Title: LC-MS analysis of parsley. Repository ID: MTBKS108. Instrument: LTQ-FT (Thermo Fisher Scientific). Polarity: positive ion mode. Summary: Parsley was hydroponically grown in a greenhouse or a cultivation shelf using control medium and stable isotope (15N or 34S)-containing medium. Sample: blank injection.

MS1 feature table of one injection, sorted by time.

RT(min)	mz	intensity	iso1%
104.66	512.307	5.6e3	-
104.66	953.289	5.5e3	-
104.66	437.215	5.4e3	-
104.66	453.210	5.3e3	-
104.66	626.375	5.1e3	-
104.70	615.335	7.0e3	-
104.70	224.186	6.4e3	-
104.70	716.532	6.4e3	-
104.70	539.283	5.9e3	-
104.70	626.536	5.8e3	-
104.70	684.542	5.8e3	-
104.70	473.236	5.7e3	-
104.70	418.244	5.6e3	-
104.73	836.558	9.1e3	-
104.73	381.045	7.9e3	-
104.73	654.567	7.8e3	-
104.73	1073.311	6.9e3	-
104.73	672.542	6.9e3	-
104.73	483.257	6.8e3	-
104.73	674.595	6.4e3	-
104.73	747.866	6.1e3	-
104.73	839.496	6.1e3	-
104.73	598.345	6.0e3	-
104.73	546.328	5.1e3	-
104.77	484.276	9.0e3	-
104.77	426.234	7.0e3	-
104.77	408.260	6.9e3	-
104.77	658.562	6.4e3	-
104.77	612.484	6.3e3	-
104.77	585.289	6.2e3	-
104.80	450.270	1.1e4	-
104.80	1004.538	9.9e3	-
104.80	381.039	9.2e3	-
104.80	920.830	7.5e3	-
104.80	352.197	7.3e3	-
104.80	584.329	5.8e3	-
104.80	414.234	5.1e3	-
104.80	646.525	5.1e3	-
104.80	364.233	5.0e3	-
104.84	513.268	8.3e3	-
104.84	511.252	6.9e3	-
104.84	452.286	6.8e3	-
104.84	482.260	6.6e3	-
104.84	598.505	5.5e3	-
104.84	538.323	5.4e3	-
104.84	500.271	5.3e3	-
104.84	573.289	4.7e3	-
104.87	789.270	1.0e4	-
104.87	926.269	8.7e3	-
104.87	570.474	8.1e3	-
104.87	457.241	7.2e3	-
104.87	640.516	6.9e3	-
104.87	611.953	6.0e3	-
104.87	614.463	5.7e3	-
104.87	576.339	5.4e3	-
104.87	350.218	5.1e3	-
104.87	635.449	5.1e3	-
104.87	700.537	4.8e3	-
104.87	404.228	4.7e3	-
104.91	502.270	1.0e4	-
104.91	1227.727	9.8e3	-
104.91	409.254	9.6e3	-
104.91	540.499	7.8e3	-
104.91	278.248	7.6e3	-
104.91	782.571	7.0e3	-
104.91	712.573	6.9e3	-
104.91	1118.871	6.8e3	-
104.91	957.124	6.6e3	-
104.91	556.458	5.9e3	-
104.91	526.447	5.6e3	-
104.91	578.354	5.4e3	-
104.91	582.349	5.2e3	-
104.91	490.265	5.0e3	-
104.91	315.712	4.8e3	-
104.94	552.513	1.0e4	-
104.94	249.206	9.9e3	-
104.94	501.268	6.4e3	-
104.94	610.542	5.3e3	-
104.94	740.641	5.0e3	-
104.94	596.329	4.9e3	-
104.98	518.091	6.9e3	-
104.98	518.339	6.8e3	-
105.14	747.865	8.0e3	-
105.14	409.266	7.0e3	-
105.14	581.559	6.7e3	-
105.14	279.159	6.3e3	-
105.14	416.197	5.9e3	-
105.17	182.985	1.0e4	-
105.17	258.983	7.5e3	-
105.17	429.240	5.2e3	-
105.21	182.985	1.1e4	-
105.21	324.207	9.6e3	-
105.21	892.543	5.3e3	-
105.24	409.261	8.6e3	-
105.24	356.454	5.8e3	-
105.24	481.564	5.6e3	-
105.24	804.488	5.5e3	-
105.24	716.437	4.7e3	-
105.27	239.081	6.1e3	-
105.31	356.464	7.5e3	-
105.34	442.012	1.1e4	-
105.34	789.285	1.1e4	-
105.34	442.005	1.0e4	-
105.34	1112.797	9.3e3	-
105.34	381.048	8.5e3	-
105.34	518.713	8.4e3	-
105.34	502.277	7.9e3	-
105.34	315.723	6.5e3	-
105.34	518.090	6.4e3	-
105.34	520.969	6.1e3	-
105.34	394.648	5.3e3	-
105.34	502.285	5.2e3	-
105.34	516.230	4.7e3	-
